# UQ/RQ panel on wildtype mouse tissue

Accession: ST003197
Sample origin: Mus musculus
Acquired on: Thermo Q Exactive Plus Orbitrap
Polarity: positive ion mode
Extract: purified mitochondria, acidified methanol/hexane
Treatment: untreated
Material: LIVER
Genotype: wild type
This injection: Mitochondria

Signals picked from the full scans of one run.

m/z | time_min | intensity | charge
605.5 | 0.03 | 1.6e4 | -
760.6 | 0.04 | 2.8e4 | -
664.5 | 0.04 | 6.4e4 | -
605.5 | 0.05 | 1.4e4 | -
663.5 | 0.08 | 9.5e4 | -
664.5 | 0.10 | 6.1e4 | -
605.5 | 0.11 | 1.5e4 | -
603.5 | 0.11 | 1.4e4 | -
664.5 | 0.14 | 7.3e4 | -
680.5 | 0.14 | 3.2e4 | -
605.5 | 0.15 | 1.5e4 | -
664.5 | 0.16 | 6.2e4 | -
760.6 | 0.16 | 2.8e4 | -
664.5 | 0.17 | 6.4e4 | -
611.2 | 0.18 | 1.7e4 | -
605.5 | 0.18 | 1.6e4 | 1
605.5 | 0.19 | 1.7e4 | -
605.5 | 0.21 | 1.7e4 | -
603.5 | 0.21 | 1.3e4 | 1
836.5 | 0.22 | 1.8e4 | -
760.6 | 0.24 | 3.0e4 | -
787.6 | 0.24 | 1.5e4 | -
663.5 | 0.25 | 1.0e5 | -
664.5 | 0.26 | 6.3e4 | -
760.6 | 0.26 | 2.8e4 | -
663.5 | 0.28 | 1.0e5 | 1
603.5 | 0.28 | 1.4e4 | -
787.6 | 0.28 | 1.4e4 | -
605.5 | 0.29 | 1.5e4 | -
760.6 | 0.30 | 3.0e4 | -
605.5 | 0.30 | 1.7e4 | -
663.5 | 0.31 | 1.0e5 | -
761.6 | 0.32 | 1.3e4 | -
605.5 | 0.33 | 1.6e4 | 1
612.2 | 0.34 | 1.5e4 | -
610.2 | 0.35 | 2.8e4 | -
605.5 | 0.35 | 1.5e4 | 1
605.5 | 0.38 | 1.6e4 | 1
686.3 | 0.40 | 2.0e4 | -
605.5 | 0.40 | 1.4e4 | -
612.2 | 0.40 | 1.3e4 | -
663.5 | 0.41 | 1.0e5 | -
610.2 | 0.41 | 2.5e4 | -
663.5 | 0.42 | 9.9e4 | -
605.5 | 0.42 | 1.5e4 | -
663.5 | 0.44 | 9.9e4 | -
928.8 | 0.44 | 3.3e4 | -
836.5 | 0.44 | 2.0e4 | -
628.4 | 0.44 | 1.3e4 | 1
758.6 | 0.44 | 2.3e4 | -
605.5 | 0.44 | 1.7e4 | -
610.2 | 0.45 | 2.7e4 | 1
628.5 | 0.45 | 1.4e4 | 1
928.8 | 0.45 | 4.7e4 | -
603.5 | 0.45 | 1.3e4 | -
605.5 | 0.46 | 2.3e4 | 1
628.5 | 0.46 | 1.9e4 | 1
650.4 | 0.46 | 1.3e4 | -
708.5 | 0.46 | 4.1e4 | -
620.4 | 0.46 | 3.2e4 | -
730.6 | 0.46 | 1.3e4 | -
614.5 | 0.46 | 1.3e4 | -
929.8 | 0.47 | 3.3e4 | -
782.6 | 0.47 | 4.1e4 | -
761.6 | 0.47 | 2.1e4 | -
832.2 | 0.47 | 2.3e4 | -
732.6 | 0.47 | 1.6e4 | -
758.6 | 0.47 | 3.6e4 | -
605.5 | 0.47 | 2.9e4 | 1
766.5 | 0.47 | 2.3e4 | -
644.5 | 0.47 | 2.1e4 | -
789.6 | 0.47 | 1.8e4 | -
610.6 | 0.47 | 1.4e4 | 1
823.1 | 0.47 | 1.4e4 | -
832.6 | 0.47 | 1.3e4 | -
664.5 | 0.48 | 7.3e4 | -
786.6 | 0.48 | 6.1e4 | 1
708.5 | 0.48 | 5.0e4 | 1
760.6 | 0.48 | 4.9e4 | 1
746.6 | 0.48 | 4.0e4 | 1
900.7 | 0.48 | 3.1e4 | 1
722.5 | 0.48 | 2.9e4 | 1
902.8 | 0.48 | 2.7e4 | 1
954.8 | 0.48 | 2.6e4 | 1
783.6 | 0.48 | 2.3e4 | -
765.2 | 0.48 | 2.3e4 | -
600.5 | 0.48 | 2.2e4 | -
628.5 | 0.48 | 2.1e4 | 1
688.5 | 0.48 | 1.8e4 | 1
603.5 | 0.48 | 1.7e4 | -
768.6 | 0.48 | 1.7e4 | 1
840.6 | 0.48 | 1.6e4 | 1
635.5 | 0.48 | 1.6e4 | -
815.7 | 0.48 | 1.6e4 | -
642.5 | 0.48 | 1.5e4 | 1
744.6 | 0.48 | 1.3e4 | -
686.5 | 0.48 | 1.3e4 | 1
660.5 | 0.48 | 1.3e4 | 1
812.5 | 0.48 | 4.4e4 | 1
872.7 | 0.48 | 4.0e4 | 1
620.4 | 0.48 | 3.5e4 | 1
678.5 | 0.48 | 2.9e4 | -
811.6 | 0.48 | 2.7e4 | -
752.5 | 0.48 | 2.5e4 | 1
813.5 | 0.48 | 2.4e4 | 1
846.6 | 0.48 | 2.0e4 | 1
886.8 | 0.48 | 1.7e4 | -
720.6 | 0.48 | 1.7e4 | 1
707.2 | 0.48 | 1.6e4 | -
833.4 | 0.48 | 1.4e4 | -
928.8 | 0.48 | 6.8e4 | 1
766.5 | 0.48 | 2.6e4 | 1
808.6 | 0.48 | 2.3e4 | 1
834.6 | 0.48 | 2.1e4 | 1
672.5 | 0.48 | 2.0e4 | -
616.5 | 0.48 | 1.6e4 | 1
702.5 | 0.48 | 1.5e4 | 1
614.5 | 0.48 | 1.5e4 | 1
641.4 | 0.48 | 1.4e4 | -
730.6 | 0.48 | 1.3e4 | 1
608.4 | 0.48 | 3.2e4 | 1
817.5 | 0.48 | 2.3e4 | 1
836.5 | 0.49 | 2.6e4 | -
696.4 | 0.49 | 1.7e4 | 1
679.5 | 0.49 | 1.3e4 | -
652.4 | 0.49 | 2.1e4 | 1
611.2 | 0.49 | 1.4e4 | -
608.4 | 0.49 | 2.9e4 | 1
603.5 | 0.50 | 1.5e4 | -
734.6 | 0.51 | 1.4e4 | -
797.2 | 0.52 | 1.5e4 | -
611.1 | 0.52 | 1.3e4 | -
761.6 | 0.52 | 1.3e4 | -
663.5 | 0.53 | 9.7e4 | 1
605.5 | 0.53 | 1.4e4 | -
758.6 | 0.54 | 1.9e4 | -
663.5 | 0.55 | 9.6e4 | -
610.2 | 0.55 | 2.7e4 | 1
664.5 | 0.60 | 6.4e4 | -
605.5 | 0.63 | 1.3e4 | 1
786.6 | 0.63 | 3.1e4 | -
760.6 | 0.65 | 2.9e4 | -
678.5 | 0.65 | 1.8e4 | -
605.5 | 0.65 | 1.3e4 | -
929.8 | 0.65 | 1.6e4 | -
758.6 | 0.66 | 2.1e4 | -
616.5 | 0.66 | 2.5e4 | 1
761.6 | 0.68 | 1.3e4 | -
928.8 | 0.69 | 2.6e4 | -
787.6 | 0.69 | 1.6e4 | -
674.5 | 0.70 | 1.5e4 | 1
783.6 | 0.70 | 1.5e4 | -
620.4 | 0.70 | 2.1e4 | -
681.5 | 0.72 | 1.8e4 | -
766.5 | 0.72 | 1.6e4 | -
732.5 | 0.72 | 1.7e4 | -
928.8 | 0.72 | 2.1e4 | -
611.2 | 0.73 | 1.8e4 | -
833.2 | 0.75 | 1.8e4 | -
900.7 | 0.75 | 1.5e4 | -
680.5 | 0.75 | 3.9e4 | -
605.5 | 0.75 | 1.4e4 | -
928.8 | 0.76 | 2.5e4 | -
620.4 | 0.77 | 2.1e4 | -
758.6 | 0.79 | 1.7e4 | -
605.5 | 0.79 | 1.4e4 | -
610.2 | 0.80 | 2.5e4 | -
928.8 | 0.80 | 2.3e4 | -
786.6 | 0.81 | 2.9e4 | -
760.6 | 0.82 | 2.7e4 | -
790.6 | 0.82 | 1.9e4 | -
758.6 | 0.83 | 2.0e4 | -
928.8 | 0.84 | 2.5e4 | -
603.5 | 0.84 | 1.4e4 | 1
786.6 | 0.85 | 3.3e4 | -
605.5 | 0.85 | 1.5e4 | -
840.6 | 0.86 | 2.7e4 | 1
605.5 | 0.87 | 1.3e4 | -
836.5 | 0.87 | 1.9e4 | -
752.5 | 0.88 | 8.4e4 | -
796.6 | 0.89 | 6.0e4 | 1
760.6 | 0.89 | 2.8e4 | -
789.5 | 0.89 | 2.4e4 | -
605.5 | 0.89 | 1.4e4 | 1
612.2 | 0.90 | 1.3e4 | -
605.5 | 0.91 | 1.4e4 | 1
610.3 | 0.91 | 2.1e4 | -
680.5 | 0.92 | 2.5e4 | -
664.5 | 0.92 | 1.0e5 | -
760.6 | 0.93 | 2.6e4 | -
605.5 | 0.93 | 1.4e4 | -
834.6 | 0.94 | 1.3e4 | -
680.5 | 0.95 | 2.6e4 | -
820.6 | 0.95 | 1.8e4 | 1
605.5 | 0.96 | 1.5e4 | -
928.8 | 0.97 | 2.7e4 | -
776.6 | 0.97 | 3.1e4 | 1
766.5 | 0.98 | 2.1e4 | -
605.5 | 0.98 | 1.4e4 | 1
620.4 | 0.99 | 6.1e4 | -
732.5 | 0.99 | 3.9e4 | -
610.2 | 1.00 | 2.3e4 | -
732.5 | 1.00 | 6.1e4 | -
734.6 | 1.01 | 1.7e4 | -
603.5 | 1.01 | 1.3e4 | -
733.6 | 1.01 | 2.5e4 | -
722.5 | 1.01 | 2.2e4 | -
605.5 | 1.02 | 1.4e4 | -
928.8 | 1.02 | 2.5e4 | -
644.5 | 1.02 | 3.2e4 | 1
760.6 | 1.03 | 2.6e4 | -
688.5 | 1.03 | 9.1e4 | 1
834.6 | 1.04 | 1.5e4 | -
746.6 | 1.04 | 2.1e4 | 1
605.5 | 1.04 | 1.5e4 | -
644.5 | 1.05 | 8.6e4 | 1
680.5 | 1.05 | 3.0e4 | -
600.5 | 1.06 | 4.0e4 | -
702.5 | 1.06 | 1.3e4 | -
603.5 | 1.06 | 1.5e4 | 1
605.5 | 1.06 | 1.5e4 | 1
702.5 | 1.07 | 1.4e4 | -
600.5 | 1.08 | 8.7e4 | -
634.5 | 1.08 | 2.9e4 | 1
928.8 | 1.08 | 2.4e4 | -
760.6 | 1.09 | 2.6e4 | -
612.2 | 1.09 | 1.4e4 | -
611.2 | 1.11 | 1.8e4 | -
702.5 | 1.13 | 1.5e4 | 1
614.5 | 1.14 | 2.0e4 | 1
605.5 | 1.14 | 1.3e4 | -
681.5 | 1.17 | 1.5e4 | -
658.5 | 1.17 | 2.7e4 | 1
605.5 | 1.19 | 1.4e4 | -
928.8 | 1.19 | 2.6e4 | -
605.5 | 1.20 | 1.3e4 | -
614.5 | 1.21 | 4.7e4 | 1
605.5 | 1.22 | 1.4e4 | 1
664.5 | 1.23 | 7.2e4 | -
836.5 | 1.24 | 1.9e4 | -
605.5 | 1.24 | 1.7e4 | -
687.2 | 1.24 | 1.3e4 | -
605.5 | 1.25 | 1.4e4 | 1
848.6 | 1.25 | 1.7e4 | -
928.8 | 1.26 | 2.3e4 | -
664.5 | 1.26 | 6.4e4 | -
605.5 | 1.26 | 1.3e4 | -
760.6 | 1.29 | 3.3e4 | -
804.6 | 1.29 | 2.3e4 | -
605.5 | 1.29 | 1.6e4 | -
928.8 | 1.31 | 2.5e4 | -
760.6 | 1.33 | 5.6e4 | 1
716.6 | 1.34 | 2.0e4 | -
758.6 | 1.34 | 1.9e4 | -
672.5 | 1.34 | 1.5e4 | -
605.5 | 1.34 | 1.3e4 | -
762.6 | 1.34 | 1.2e4 | -
612.2 | 1.36 | 1.3e4 | -
605.5 | 1.37 | 1.6e4 | 1
717.6 | 1.37 | 2.3e4 | 1
681.5 | 1.37 | 1.5e4 | -
716.6 | 1.38 | 5.4e4 | -
664.5 | 1.40 | 7.0e4 | -
603.5 | 1.41 | 1.3e4 | -
672.5 | 1.41 | 8.0e4 | -
605.5 | 1.42 | 1.3e4 | -
672.5 | 1.43 | 8.6e4 | 1
605.5 | 1.44 | 1.5e4 | -
672.5 | 1.45 | 3.7e4 | -
862.6 | 1.46 | 1.3e4 | 1
605.5 | 1.46 | 1.4e4 | -
680.5 | 1.47 | 2.9e4 | -
628.5 | 1.47 | 1.0e5 | -
928.8 | 1.49 | 2.7e4 | 1
610.2 | 1.49 | 2.5e4 | -
818.6 | 1.49 | 1.8e4 | -
766.5 | 1.49 | 1.4e4 | -
760.6 | 1.51 | 3.0e4 | -
818.6 | 1.51 | 2.5e4 | -
605.5 | 1.52 | 1.4e4 | -
605.5 | 1.54 | 1.4e4 | -
787.6 | 1.55 | 1.7e4 | -
774.6 | 1.56 | 2.9e4 | 1
758.6 | 1.56 | 2.1e4 | -
734.6 | 1.57 | 1.6e4 | -
620.4 | 1.57 | 2.2e4 | 1
605.5 | 1.59 | 1.4e4 | 1
684.2 | 1.59 | 4.1e4 | -
730.6 | 1.59 | 1.9e4 | -
761.6 | 1.59 | 1.6e4 | -
664.5 | 1.60 | 7.3e4 | -
954.8 | 1.60 | 1.3e4 | -
730.6 | 1.61 | 3.2e4 | -
603.5 | 1.61 | 1.4e4 | 1
730.6 | 1.62 | 3.6e4 | 1
605.5 | 1.63 | 1.3e4 | -
634.5 | 1.66 | 1.7e4 | -
787.6 | 1.66 | 1.6e4 | -
605.6 | 1.67 | 1.6e4 | -
686.5 | 1.68 | 4.2e4 | 1
628.5 | 1.68 | 1.2e4 | -
758.6 | 1.69 | 1.8e4 | -
605.5 | 1.71 | 1.4e4 | 1
605.5 | 1.72 | 1.4e4 | -
642.5 | 1.73 | 2.8e4 | -
684.2 | 1.74 | 3.9e4 | -
642.5 | 1.76 | 4.7e4 | 1
680.5 | 1.77 | 2.8e4 | -
605.5 | 1.78 | 1.3e4 | -
928.8 | 1.79 | 2.6e4 | -
605.5 | 1.79 | 1.4e4 | -
760.6 | 1.82 | 2.8e4 | -
605.5 | 1.83 | 1.4e4 | -
681.5 | 1.83 | 1.5e4 | -
605.5 | 1.84 | 1.6e4 | -
605.5 | 1.87 | 1.3e4 | -
605.5 | 1.89 | 1.4e4 | -
680.5 | 1.91 | 2.9e4 | -
605.5 | 1.92 | 1.4e4 | 1
603.5 | 1.92 | 1.3e4 | -
758.6 | 1.93 | 1.7e4 | -
766.5 | 1.94 | 1.6e4 | -
687.2 | 1.95 | 1.3e4 | -
834.6 | 1.96 | 1.6e4 | -
760.6 | 1.96 | 2.7e4 | -
605.5 | 1.98 | 1.3e4 | -
664.5 | 1.99 | 7.7e4 | -
760.6 | 2.02 | 2.9e4 | -
928.8 | 2.04 | 2.5e4 | -
605.5 | 2.05 | 1.3e4 | 1
664.5 | 2.06 | 7.6e4 | -
928.8 | 2.06 | 2.5e4 | -
681.5 | 2.06 | 1.8e4 | -
610.2 | 2.07 | 2.3e4 | -
620.4 | 2.07 | 2.1e4 | -
611.2 | 2.08 | 1.4e4 | -
680.5 | 2.09 | 3.2e4 | -
709.5 | 2.09 | 2.1e4 | -
928.8 | 2.10 | 2.5e4 | -
605.5 | 2.10 | 1.4e4 | 1
664.5 | 2.11 | 6.9e4 | -
605.5 | 2.12 | 1.4e4 | -
786.6 | 2.13 | 3.5e4 | -
620.4 | 2.14 | 1.9e4 | -
620.4 | 2.15 | 1.6e4 | -
603.5 | 2.15 | 1.4e4 | -
760.6 | 2.16 | 2.9e4 | -
734.6 | 2.17 | 1.4e4 | -
928.8 | 2.17 | 2.9e4 | -
681.5 | 2.17 | 1.9e4 | 1
954.8 | 2.17 | 1.4e4 | -
664.5 | 2.18 | 7.7e4 | -
680.5 | 2.18 | 3.6e4 | -
783.6 | 2.18 | 1.8e4 | -
644.5 | 2.19 | 2.0e4 | -
667.5 | 2.19 | 3.4e4 | 1
605.5 | 2.19 | 1.4e4 | 1
902.8 | 2.19 | 1.3e4 | -
786.6 | 2.19 | 3.5e4 | -
928.8 | 2.19 | 2.9e4 | -
834.6 | 2.19 | 1.8e4 | -
760.6 | 2.19 | 3.1e4 | 1
680.5 | 2.20 | 3.1e4 | -
758.6 | 2.20 | 2.1e4 | -
605.5 | 2.21 | 1.4e4 | -
758.6 | 2.22 | 1.8e4 | -
610.2 | 2.25 | 2.2e4 | -
605.5 | 2.25 | 1.3e4 | -
634.5 | 2.26 | 1.8e4 | -
603.5 | 2.28 | 1.3e4 | -
760.6 | 2.30 | 2.9e4 | -
928.8 | 2.31 | 2.5e4 | -
758.2 | 2.31 | 3.0e4 | -
664.5 | 2.34 | 6.9e4 | -
836.5 | 2.35 | 1.9e4 | -
605.5 | 2.37 | 1.3e4 | -
605.5 | 2.39 | 1.4e4 | 1
681.5 | 2.41 | 1.4e4 | -
766.5 | 2.41 | 1.4e4 | -
620.4 | 2.41 | 2.2e4 | -
644.5 | 2.43 | 1.3e4 | -
603.5 | 2.43 | 1.3e4 | -
605.5 | 2.44 | 1.4e4 | -
664.5 | 2.44 | 7.5e4 | -
605.6 | 2.47 | 1.3e4 | -
620.4 | 2.47 | 1.9e4 | -
664.5 | 2.48 | 7.3e4 | -
605.5 | 2.49 | 1.6e4 | -
605.5 | 2.52 | 1.3e4 | -
605.5 | 2.53 | 1.3e4 | -
680.5 | 2.54 | 3.0e4 | -
605.5 | 2.57 | 1.3e4 | -
619.5 | 2.58 | 2.7e4 | -
760.6 | 2.59 | 3.0e4 | -
605.5 | 2.59 | 1.3e4 | -
680.5 | 2.59 | 3.4e4 | -
808.6 | 2.61 | 2.1e4 | -
605.6 | 2.61 | 1.3e4 | -
761.6 | 2.61 | 1.9e4 | 1
873.7 | 2.61 | 1.5e4 | -
